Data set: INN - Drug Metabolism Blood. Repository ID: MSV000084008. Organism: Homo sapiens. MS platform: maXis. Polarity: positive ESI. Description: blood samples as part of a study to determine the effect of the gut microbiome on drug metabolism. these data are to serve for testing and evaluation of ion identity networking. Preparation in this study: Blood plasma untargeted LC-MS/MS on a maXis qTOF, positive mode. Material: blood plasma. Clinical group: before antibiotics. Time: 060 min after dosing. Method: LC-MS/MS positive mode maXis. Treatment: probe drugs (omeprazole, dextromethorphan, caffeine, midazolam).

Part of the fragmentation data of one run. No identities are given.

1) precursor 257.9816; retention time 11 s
84.9604 <10> 124.9393 <10> 172.0272 <7>
186.9207 <8> 187.9297 <7> 198.9400 <44>
200.8522 <7> 206.9292 <7> 215.9211 <14>
216.9167 <7> 216.9515 <45> 217.9541 <19>
222.9435 <16> 228.9751 <8> 234.9379 <23>
234.9629 <100> 235.9166 <7> 235.9613 <19>
240.9471 <8> 250.9452 <20> 251.9479 <8>
252.9670 <10>

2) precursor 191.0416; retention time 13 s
125.9876 <10> 134.0183 <8> 148.9312 <5>
191.0418 <100>

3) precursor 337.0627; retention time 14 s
132.0038 <3> 138.0541 <1> 146.0199 <1>
160.0378 <1> 160.0677 <1> 162.0529 <1>
172.9812 <1> 175.0484 <3> 178.0088 <2>
182.0461 <1> 203.0786 <3> 204.0255 <13>
205.0255 <1> 217.0600 <1> 221.0903 <1>
233.0511 <4> 235.0649 <1> 247.0702 <5>
261.0452 <2> 279.0565 <11> 280.0606 <1>
337.0631 <100>

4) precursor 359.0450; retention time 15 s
112.8956 <1> 130.9001 <2> 132.0022 <3>
138.0531 <3> 145.0079 <2> 146.0198 <3>
178.0081 <1> 182.8976 <2> 199.9911 <5>
204.0267 <6> 226.0071 <3> 242.0186 <1>
247.1007 <2> 255.0386 <7> 269.0477 <21>
287.0665 <6> 301.0446 <8> 302.0380 <3>
312.9958 <2> 315.0552 <3> 340.0410 <3>
359.0449 <100>

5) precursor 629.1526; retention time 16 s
203.0766 <2> 279.0569 <3> 315.0829 <11>
337.0634 <100> 338.0670 <14> 339.0645 <3>
629.1511 <7>

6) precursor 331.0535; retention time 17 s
137.0106 <2> 139.0187 <2> 157.0679 <2>
181.0671 <2> 199.0768 <3> 208.0199 <2>
217.0514 <2> 224.9719 <2> 225.0515 <4>
242.9444 <2> 243.0653 <7> 244.0684 <2>
251.0365 <4> 261.0803 <9> 269.0421 <2>
270.0483 <5> 279.0967 <2> 287.0567 <8>
289.0351 <2> 305.0676 <18> 306.0704 <2>
331.0552 <100>

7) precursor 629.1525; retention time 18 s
203.0750 <2> 204.0237 <2> 279.0559 <2>
315.0817 <10> 316.0873 <1> 337.0632 <100>
338.0659 <12> 339.0630 <2> 629.1548 <10>

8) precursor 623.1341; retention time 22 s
229.9211 <3> 232.9261 <3> 243.0675 <3>
261.0782 <3> 269.9403 <3> 287.0584 <15>
289.9440 <3> 305.0666 <6> 331.0479 <100>
332.0518 <12> 349.0570 <8> 350.0572 <5>
391.9782 <3> 393.9750 <4> 395.9604 <3>
413.9803 <3> 455.9846 <5> 475.9938 <5>
477.9877 <10> 540.0071 <22> 558.0080 <5>
623.1386 <47>

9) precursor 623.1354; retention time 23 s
225.0589 <6> 243.0666 <7> 246.9232 <5>
247.9351 <4> 261.0818 <6> 269.0425 <4>
287.0545 <21> 290.9255 <6> 305.0650 <7>
331.0476 <100> 332.0520 <20> 333.0517 <6>
349.0579 <17> 351.9571 <6> 393.9666 <5>
413.9805 <5> 415.9691 <4> 477.9896 <6>
540.0026 <23> 541.0126 <7> 558.0170 <11>
623.1376 <37>

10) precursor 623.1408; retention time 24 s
225.0610 <3> 243.0627 <3> 243.9398 <4>
261.0782 <5> 269.0453 <4> 287.0535 <14>
289.9413 <3> 305.0744 <5> 315.0834 <5>
331.0076 <3> 331.0479 <100> 331.9501 <6>
332.0502 <12> 349.0581 <20> 393.9719 <4>
413.9767 <6> 457.9883 <3> 475.9950 <5>
477.9884 <9> 540.0129 <25> 558.0153 <8>
623.1343 <49>

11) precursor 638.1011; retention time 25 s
160.0621 <22> 217.0621 <3> 227.0421 <5>
228.0189 <3> 276.1411 <3> 287.0641 <3>
291.8213 <3> 293.0978 <100> 294.0640 <5>
294.1060 <19> 295.0944 <3> 296.8967 <3>
315.0797 <3> 331.0552 <5> 337.0614 <9>
351.0965 <3> 428.9226 <3> 523.0745 <3>

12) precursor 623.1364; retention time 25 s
225.0614 <4> 269.0424 <7> 269.9401 <4>
287.0558 <20> 288.0562 <7> 290.9221 <4>
305.0674 <6> 315.0791 <4> 331.0459 <100>
332.0476 <14> 337.0613 <5> 349.0583 <16>
350.0635 <7> 393.9690 <5> 415.9740 <5>
455.9910 <10> 457.9825 <6> 477.9875 <14>
540.0078 <34> 541.0104 <9> 558.0182 <7>
623.1357 <65>

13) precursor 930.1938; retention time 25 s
156.0749 <3> 160.0641 <9> 161.0569 <3>
173.1405 <4> 230.1474 <3> 293.0992 <100>
294.1035 <9> 315.0779 <27> 315.1126 <3>
326.1169 <3> 337.0610 <4> 346.0326 <3>
359.0334 <2> 380.9922 <2> 451.2219 <3>
638.1010 <12> 640.1011 <3> 640.1383 <3>
641.0916 <2> 645.1003 <3> 661.0908 <2>
673.1107 <6>

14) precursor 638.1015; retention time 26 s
132.0661 <11> 160.0638 <15> 161.0678 <6>
257.0843 <5> 258.0302 <3> 293.0428 <4>
293.0993 <100> 294.1589 <4> 315.0778 <6>
326.1421 <3> 345.9814 <4> 346.0206 <3>
348.0293 <3> 349.0213 <2> 435.0342 <2>

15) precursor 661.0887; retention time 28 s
160.0626 <3> 179.0434 <2> 253.0612 <4>
259.9724 <3> 313.0961 <2> 315.0822 <100>
316.0889 <11> 320.0396 <4> 331.0509 <6>
343.0074 <3> 368.9868 <3> 375.0171 <5>
388.0057 <5> 427.0345 <3> 445.0555 <2>
462.0822 <4> 488.0524 <2> 528.0099 <3>
546.0690 <6> 622.0342 <2> 658.0501 <3>
661.0789 <19>

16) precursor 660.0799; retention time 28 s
221.0015 <5> 238.0221 <5> 243.0670 <5>
276.9798 <5> 314.8808 <4> 315.0186 <5>
315.0818 <100> 316.0881 <10> 316.1404 <4>
319.0163 <6> 331.0448 <6> 359.0305 <4>
368.9991 <11> 370.9893 <5> 447.9725 <3>
450.0779 <6> 528.0360 <4> 529.0428 <4>
555.0562 <6> 597.0264 <4> 657.0851 <5>
660.0835 <3>

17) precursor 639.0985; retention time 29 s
132.0629 <5> 160.0619 <24> 161.0632 <4>
209.9094 <5> 278.1244 <3> 279.0536 <4>
287.0254 <3> 293.1031 <100> 294.1079 <12>
315.0786 <5> 337.0635 <4> 347.0128 <4>
349.0123 <6> 350.9959 <4> 457.0328 <3>
527.9454 <2> 636.1815 <2>

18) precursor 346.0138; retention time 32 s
96.0468 <11> 99.9494 <27> 101.9647 <13>
112.0982 <9> 114.9353 <13> 141.9858 <9>
143.9762 <19> 156.9836 <10> 176.0142 <10>
182.0821 <30> 183.9964 <16> 212.0252 <22>
219.0250 <9> 226.0986 <12> 229.9967 <17>
243.0037 <16> 261.0186 <13> 290.0221 <10>
302.0232 <100> 303.0298 <37> 308.1185 <17>
326.1228 <9>

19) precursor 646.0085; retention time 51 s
326.9187 <6> 340.7451 <4> 412.8493 <4>
420.8807 <4> 430.8114 <4> 454.8380 <3>
460.9760 <5> 475.0340 <4> 494.7589 <6>
526.9133 <4> 535.8232 <7> 574.8309 <4>
580.8480 <4> 588.8238 <5> 606.9586 <5>
643.8363 <4> 644.0176 <100> 644.0894 <4>
646.0082 <11>

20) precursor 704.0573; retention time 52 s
279.0573 <5> 388.8884 <5> 448.7323 <9>
515.8553 <6> 522.9125 <5> 543.8980 <7>
554.8527 <7> 561.9165 <4> 570.7711 <7>
617.9028 <11> 638.9835 <7> 643.9315 <6>
644.0081 <100> 645.0128 <23> 645.8996 <5>
661.9417 <5>

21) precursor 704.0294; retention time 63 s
135.0026 <6> 428.8619 <5> 439.9733 <8>
514.7737 <6> 536.7318 <9> 546.6712 <6>
549.0317 <5> 597.6011 <7> 641.8406 <10>
643.0101 <12> 643.9446 <8> 644.0095 <100>
644.9138 <7> 645.0296 <18> 645.9189 <9>
646.0258 <7> 674.6912 <7>

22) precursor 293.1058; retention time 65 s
132.0737 <13> 160.0607 <100> 161.0662 <10>
179.0724 <7> 252.0680 <9> 268.9400 <4>

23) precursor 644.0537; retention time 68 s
316.9623 <78> 318.8806 <81> 393.2217 <78>
438.7448 <100> 454.9791 <66> 540.2293 <100>
600.8318 <81> 612.7230 <75> 614.7028 <66>

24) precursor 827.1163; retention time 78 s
159.0901 <6> 175.0356 <7> 188.0689 <10>
189.0742 <16> 205.0998 <19> 227.0829 <12>
349.9631 <6> 373.9680 <5> 421.9637 <7>
486.9573 <6> 498.6761 <6> 524.9418 <7>
557.0403 <5> 566.8307 <6> 607.7415 <6>
622.0317 <100> 623.0507 <8> 624.0287 <5>
643.9996 <7> 693.8591 <5> 727.2463 <5>
742.7836 <5>

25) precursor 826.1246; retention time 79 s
188.0739 <26> 203.0545 <12> 205.1013 <25>
206.0968 <14> 209.0855 <6> 227.0800 <6>
243.0482 <5> 429.7830 <5> 476.9841 <5>
494.9789 <6> 552.0746 <5> 558.0210 <5>
621.8438 <5> 621.9518 <6> 622.0305 <100>
623.0332 <22> 644.0175 <13> 674.4808 <5>
719.9295 <7> 753.0053 <5> 757.1547 <5>
772.2127 <6>

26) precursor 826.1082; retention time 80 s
146.0644 <5> 164.9182 <4> 185.0352 <4>
188.0722 <25> 188.2027 <6> 205.1002 <26>
206.1020 <9> 211.0963 <6> 249.0596 <8>
521.0980 <5> 540.0128 <5> 550.9009 <5>
622.0314 <100> 623.0361 <21> 644.0176 <7>
687.4612 <5> 706.3800 <5> 757.9814 <5>
758.1553 <4> 765.0673 <5> 785.4304 <4>
812.8754 <5>

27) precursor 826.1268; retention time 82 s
188.0720 <30> 205.1006 <42> 209.0731 <5>
249.0560 <4> 292.1107 <4> 341.0090 <3>
351.9635 <3> 420.7874 <5> 461.7529 <4>
541.0003 <3> 621.8854 <4> 622.0266 <100>
645.0026 <3> 670.9067 <3> 692.4452 <5>
695.3916 <4> 706.9030 <6> 711.5304 <3>
728.5187 <5> 747.0226 <3> 765.9133 <4>
780.8354 <3>

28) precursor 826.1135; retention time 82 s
144.0810 <4> 188.0730 <27> 189.0722 <5>
203.0595 <7> 205.0978 <26> 210.0522 <4>
227.0844 <10> 376.0408 <5> 405.8011 <5>
535.9295 <5> 538.9551 <4> 539.9932 <4>
616.9378 <5> 622.0262 <100> 623.0319 <23>
626.1493 <4> 644.0184 <5> 655.0001 <5>
684.6024 <4> 702.9974 <5> 709.7402 <5>
822.9138 <4>

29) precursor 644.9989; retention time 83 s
124.0783 <53> 292.0552 <42> 341.0110 <89>
342.9584 <51> 409.0630 <60> 411.0511 <64>
469.0980 <64> 511.1029 <58> 512.1643 <100>
559.0137 <67> 573.9683 <56> 589.0513 <67>

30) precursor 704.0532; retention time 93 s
252.9282 <6> 285.0006 <7> 312.9966 <5>
404.7614 <6> 476.0233 <5> 487.8935 <7>
494.6828 <7> 524.8759 <5> 553.8199 <5>
575.4261 <6> 596.7884 <4> 602.0312 <7>
634.6493 <8> 642.8878 <9> 643.9650 <19>
644.0164 <100> 645.0249 <17> 646.0150 <7>
648.8801 <4> 649.8870 <4> 701.8250 <4>

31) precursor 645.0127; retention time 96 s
249.0677 <21> 346.9435 <22> 372.9742 <17>
392.9557 <16> 432.4707 <27> 466.8448 <16>
504.9347 <25> 514.7945 <13> 514.8508 <23>
526.9381 <17> 565.0277 <30> 580.7070 <21>
583.9290 <17> 614.8364 <16> 645.0178 <100>

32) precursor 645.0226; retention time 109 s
80.9496 <20> 83.0207 <17> 294.9995 <23>
304.9749 <11> 324.8984 <21> 338.8746 <20>
385.0070 <17> 400.9596 <15> 448.8980 <25>
464.9724 <15> 513.8525 <13> 558.2487 <30>
641.9642 <12> 642.1744 <20> 645.0183 <100>

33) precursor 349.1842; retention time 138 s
175.0325 <13> 177.1439 <3> 234.9307 <5>
235.9148 <4> 270.9590 <3> 282.9052 <4>
285.1158 <5> 309.9660 <4> 313.0873 <3>
315.0135 <9> 345.0174 <8> 347.1184 <7>
349.1835 <100>

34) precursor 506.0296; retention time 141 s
86.0991 <9> 112.0887 <10> 129.1007 <18>
147.0768 <8> 156.0773 <9> 159.0944 <8>
173.1268 <10> 197.1674 <9> 236.9206 <11>
316.1279 <10> 322.1465 <9> 328.8446 <11>
336.8854 <10> 336.9359 <12> 401.2903 <11>
429.7896 <11> 440.7034 <12> 459.2543 <10>
460.2464 <14> 462.5170 <12> 502.5380 <11>
506.0300 <100>

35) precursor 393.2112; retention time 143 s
177.0685 <6> 219.0578 <6> 273.1966 <7>
284.6865 <7> 311.2345 <5> 324.0481 <8>
327.9298 <7> 333.9161 <7> 338.9622 <8>
366.9343 <7> 393.2102 <100>

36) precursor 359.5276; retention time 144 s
120.0818 <100> 157.1048 <7> 175.1199 <28>
190.0986 <14> 195.1170 <9> 210.1260 <24>
211.1256 <8> 217.1374 <7> 226.1060 <7>
226.1697 <8> 228.9158 <6> 254.1503 <19>
266.1669 <7> 272.1700 <13> 305.1752 <12>
307.1541 <6> 318.1517 <6> 322.1958 <25>
323.1900 <7> 329.6724 <8> 353.8548 <13>
354.1930 <6>

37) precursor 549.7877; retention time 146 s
110.0732 <18> 138.0659 <4> 158.0949 <5>
159.0792 <3> 159.0984 <6> 175.1255 <5>
183.1287 <3> 202.1714 <3> 216.1014 <3>
234.1014 <5> 296.1531 <8> 297.1533 <5>
324.1483 <9> 339.1293 <3> 341.1996 <4>
435.1613 <3> 453.2138 <3> 512.0378 <4>
532.9280 <4> 544.2233 <4> 548.2717 <4>
549.7891 <100>

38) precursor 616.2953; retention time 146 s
156.0358 <31> 212.9230 <37> 229.9216 <42>
271.0313 <37> 274.9450 <45> 282.8691 <58>
315.0028 <40> 333.9555 <49> 346.0044 <54>
410.8877 <54> 413.9615 <54> 456.9587 <43>
470.9555 <58> 484.9189 <34> 529.5767 <82>
538.2590 <49> 538.7951 <49> 540.0103 <100>
551.2114 <42> 558.0345 <43> 599.0224 <40>
610.6265 <92>

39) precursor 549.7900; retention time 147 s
110.0732 <20> 112.0898 <10> 130.0676 <8>
138.0627 <7> 159.0946 <14> 195.0934 <7>
254.1504 <11> 270.1219 <8> 271.1819 <7>
296.1516 <17> 300.1270 <7> 316.1214 <8>
376.8875 <7> 384.2642 <8> 437.4528 <9>
485.0206 <12> 507.2852 <11> 516.7492 <9>
537.5405 <9> 541.7924 <11> 543.3534 <7>
549.7938 <100>

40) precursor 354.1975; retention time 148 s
120.0821 <100> 121.0853 <27> 139.0919 <11>
175.1230 <17> 177.0342 <14> 185.0930 <13>
209.1401 <10> 210.1260 <35> 211.1351 <12>
222.9762 <10> 225.0130 <12> 254.1648 <30>
274.1458 <13> 293.0150 <20> 305.1721 <11>
307.6754 <11> 312.6643 <11> 313.2131 <18>
322.1945 <16> 324.1906 <11> 347.9906 <11>
348.1897 <40>

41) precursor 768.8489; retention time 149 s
203.0701 <8> 230.1016 <8> 254.1533 <7>
274.1050 <13> 331.2036 <9> 384.1833 <7>
445.2601 <23> 482.0907 <9> 542.2964 <8>
542.7634 <10> 557.2300 <7> 574.3024 <8>
576.8448 <8> 604.8026 <7> 656.8301 <8>
706.0033 <8> 735.3344 <8> 755.4742 <7>
755.5521 <12> 758.4193 <12> 762.8944 <10>
768.8531 <100>

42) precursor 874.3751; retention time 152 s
90.9798 <9> 215.1234 <11> 232.9830 <9>
240.1287 <11> 391.2110 <17> 420.8097 <9>
497.1574 <10> 526.1140 <11> 625.7873 <11>
632.5970 <9> 662.9027 <9> 693.0233 <11>
698.6348 <10> 734.8000 <9> 741.2634 <11>
743.8945 <11> 746.7251 <12> 756.8392 <13>
785.8501 <10> 789.7594 <14> 815.9398 <10>
874.3744 <100>

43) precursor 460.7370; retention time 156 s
120.0808 <9> 124.0888 <11> 157.1002 <11>
166.1365 <11> 232.9875 <7> 250.0445 <9>
263.1391 <100> 274.1091 <13> 290.1493 <8>
307.1812 <8> 321.1655 <10> 323.1667 <10>
334.9171 <6> 350.1766 <8> 363.1862 <7>
378.1698 <10> 379.2011 <7> 416.2076 <7>
438.2441 <8> 443.2101 <9> 451.7417 <10>
460.7368 <11>

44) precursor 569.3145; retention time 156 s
222.8834 <5> 241.0334 <8> 266.8074 <4>
327.2038 <4> 345.1483 <5> 346.9411 <5>
399.0177 <4> 420.9705 <8> 455.9429 <7>
459.1286 <6> 488.0222 <6> 506.4452 <9>
506.8624 <5> 508.9353 <5> 510.9088 <11>
526.2619 <7> 547.1972 <8> 569.3124 <100>

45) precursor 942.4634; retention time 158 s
246.1106 <8> 258.1645 <9> 296.1514 <17>
318.2036 <9> 324.1485 <17> 342.1547 <9>
385.9410 <8> 442.9332 <11> 450.8960 <15>
507.0440 <9> 526.9519 <9> 543.2193 <9>
640.7343 <9> 712.9781 <12> 740.1578 <9>
745.0905 <9> 766.7031 <10> 773.9512 <9>
811.3773 <15> 815.4273 <9> 906.0881 <9>
942.4595 <100>

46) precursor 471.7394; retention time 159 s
86.0964 <100> 132.1027 <49> 133.1081 <8>
138.0700 <3> 159.0955 <3> 165.0816 <4>
195.0878 <3> 201.1256 <6> 221.0595 <4>
245.1894 <18> 292.1407 <3> 296.1517 <9>
297.1273 <3> 306.1366 <3> 324.1530 <10>
341.6543 <4> 349.6612 <5> 374.6862 <4>
397.1889 <8> 397.6886 <14> 453.1870 <7>
463.2247 <3>

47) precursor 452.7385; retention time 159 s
86.0947 <11> 106.9260 <11> 120.0817 <11>
157.1090 <18> 195.1109 <11> 238.1389 <13>
254.1586 <11> 260.0698 <10> 263.1418 <100>
264.1423 <40> 278.1567 <16> 311.1812 <11>
313.6909 <15> 317.1681 <10> 321.6643 <15>
325.3031 <11> 329.9573 <11> 350.1732 <21>
370.2008 <25> 370.6972 <20> 444.2491 <10>
452.7393 <26>

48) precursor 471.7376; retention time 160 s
86.0970 <100> 87.1042 <9> 110.0718 <8>
132.0747 <8> 132.1032 <77> 159.0969 <9>
170.0634 <9> 195.0823 <8> 198.0885 <8>
219.1458 <8> 296.1582 <30> 307.1266 <8>
324.1509 <16> 336.1626 <9> 337.0111 <12>
361.0555 <11> 392.1861 <11> 393.2018 <9>
397.1869 <19> 456.7399 <11> 464.2382 <10>
468.8276 <13>

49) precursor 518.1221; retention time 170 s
203.0321 <7> 205.0323 <6> 285.1095 <5>
296.0522 <4> 299.0574 <5> 323.8992 <4>
324.0699 <100> 325.0631 <13> 326.0654 <14>
327.0670 <6> 342.0351 <5> 342.0891 <34>
344.0818 <13> 354.0027 <4> 357.2280 <5>
392.8824 <6> 405.9861 <5> 422.0131 <5>
449.9665 <5> 460.9074 <4> 481.1082 <4>
482.8625 <6>

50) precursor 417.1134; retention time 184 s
121.9413 <3> 182.0259 <3> 184.0111 <2>
202.0180 <4> 210.0463 <4> 220.0324 <3>
224.0796 <3> 228.0342 <70> 229.0388 <15>
231.0985 <3> 246.0465 <100> 247.0447 <16>
247.1028 <3> 248.0546 <4> 264.0574 <61>
265.0657 <3> 266.0573 <8> 299.1390 <3>
329.3127 <3> 335.0616 <2> 374.1605 <3>
417.1147 <63>

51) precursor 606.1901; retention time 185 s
172.0438 <2> 172.0788 <2> 186.9963 <2>
223.0966 <3> 228.0342 <40> 229.0391 <7>
246.0456 <31> 247.0526 <5> 264.0545 <8>
264.0898 <2> 265.0590 <5> 271.1225 <3>
356.0102 <2> 379.1675 <3> 381.1182 <3>
417.1126 <100> 418.1088 <16> 420.0146 <2>
420.6618 <2> 448.0410 <2> 499.2947 <2>
577.2010 <3>

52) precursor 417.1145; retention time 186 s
166.0940 <8> 192.0421 <10> 207.1780 <5>
214.0182 <8> 228.0339 <69> 228.0975 <6>
246.0435 <100> 247.0499 <8> 250.0306 <8>
264.0554 <37> 271.1401 <7> 273.9388 <9>
299.1407 <5> 339.1091 <6> 357.9765 <4>
373.2357 <7> 376.0026 <5> 382.1222 <5>
399.0032 <7> 401.1365 <5> 417.1181 <99>

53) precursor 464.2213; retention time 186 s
99.0398 <5> 159.0293 <5> 159.1165 <5>
171.1143 <5> 180.1058 <5> 186.0617 <5>
188.0508 <8> 203.0695 <6> 234.0452 <4>
288.1602 <26> 289.1426 <5> 289.9908 <5>
297.1266 <31> 303.1510 <6> 332.1386 <5>
343.1062 <8> 347.9473 <5> 405.2060 <5>
412.2762 <7> 431.5226 <5> 448.2609 <6>
464.2209 <100>

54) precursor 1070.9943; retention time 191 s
120.0843 <24> 126.0557 <40> 138.0551 <26>
204.0882 <100> 274.0918 <36> 292.0985 <23>
366.1407 <51> 772.2419 <24> 1062.9111 <34>
1068.2295 <44> 1068.4622 <40> 1068.5331 <49>
1068.6173 <48> 1068.6923 <49> 1068.7668 <55>
1068.8365 <29> 1068.9130 <37> 1068.9879 <26>
1069.0779 <36> 1069.1548 <33> 1069.3711 <37>
1069.4463 <30>

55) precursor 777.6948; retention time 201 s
120.0815 <14> 129.1016 <8> 190.0747 <8>
217.1316 <9> 309.9522 <8> 353.1765 <9>
413.9452 <8> 414.2974 <8> 602.0790 <8>
633.7637 <8> 672.3918 <9> 680.8723 <8>
714.5571 <8> 731.6830 <100> 732.6964 <14>
734.3647 <9> 735.7162 <9> 760.0872 <9>
760.6633 <9> 764.5727 <8> 774.2388 <13>
777.6981 <58>

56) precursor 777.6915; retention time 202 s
102.0589 <13> 110.0711 <14> 129.1018 <14>
159.0948 <13> 235.1152 <11> 350.9797 <9>
556.2580 <10> 576.7838 <10> 588.2759 <10>
590.7974 <11> 652.9487 <11> 694.4356 <14>
730.4020 <10> 731.6184 <10> 731.6884 <100>
732.3701 <12> 740.6545 <11> 751.0847 <11>
757.5967 <10> 760.6689 <10> 773.1851 <15>
777.6842 <49>

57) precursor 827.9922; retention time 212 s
86.0961 <23> 120.0810 <44> 129.1020 <77>
159.0921 <100> 169.1328 <34> 170.0625 <31>
207.1183 <29> 212.1422 <23> 217.0835 <40>
603.7745 <23> 675.3739 <26> 684.8664 <27>
719.3837 <22> 754.7902 <27> 795.4976 <29>
795.9260 <23> 804.7762 <26> 821.4191 <29>
823.5706 <27> 823.8627 <26> 826.2936 <23>
826.4095 <23>

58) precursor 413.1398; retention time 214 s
132.0624 <12> 142.9400 <100> 160.9536 <22>
169.0616 <14> 222.0082 <11> 272.2033 <10>
287.1401 <5> 296.0350 <12> 303.2282 <8>
330.2002 <9> 339.2698 <11> 354.9435 <11>
365.3170 <12>

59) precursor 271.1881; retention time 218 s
139.1135 <8> 159.1225 <13> 197.1371 <5>
255.1673 <6> 255.9514 <8> 256.2634 <6>
271.1898 <100>

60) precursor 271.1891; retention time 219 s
90.0486 <8> 111.1186 <9> 134.9986 <9>
147.1194 <9> 173.1320 <7> 195.1394 <10>
201.0555 <9> 220.1087 <8> 221.8927 <7>
242.2005 <7> 255.2130 <6> 256.2628 <15>
265.9887 <6> 271.1923 <100>

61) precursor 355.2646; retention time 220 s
95.0856 <8> 101.0615 <9> 121.1010 <10>
128.8589 <14> 131.0844 <9> 145.0999 <9>
146.1031 <11> 159.1178 <8> 173.1001 <8>
173.1390 <7> 197.1344 <7> 211.1100 <9>
217.1207 <7> 241.1604 <8> 255.2097 <8>
318.2332 <8> 319.0839 <8> 319.2438 <10>
329.1138 <9> 331.1382 <7> 351.1190 <8>
355.2679 <100>

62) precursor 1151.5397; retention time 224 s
120.0811 <73> 136.0762 <24> 147.0791 <24>
169.0945 <22> 248.1261 <48> 251.1007 <14>
262.1170 <15> 270.1444 <17> 288.1568 <100>
289.1606 <13> 398.2027 <24> 416.2167 <51>
417.2134 <13> 702.3324 <19> 1095.4502 <15>
1122.6001 <15> 1138.9268 <16> 1146.6013 <14>
1146.7009 <17> 1148.5493 <18> 1149.5950 <16>
1149.8445 <15>

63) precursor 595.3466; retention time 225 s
98.9184 <5> 155.0519 <5> 164.0755 <5>
180.1024 <45> 181.1038 <13> 201.1696 <5>
287.1434 <10> 303.1728 <100> 304.1741 <25>
305.1892 <16> 306.2039 <5> 324.8780 <5>
344.1627 <5> 345.1783 <5> 452.1822 <5>
468.2650 <9> 471.2699 <6> 508.5341 <5>
511.0485 <4> 528.8193 <4> 592.3195 <5>
595.3531 <15>
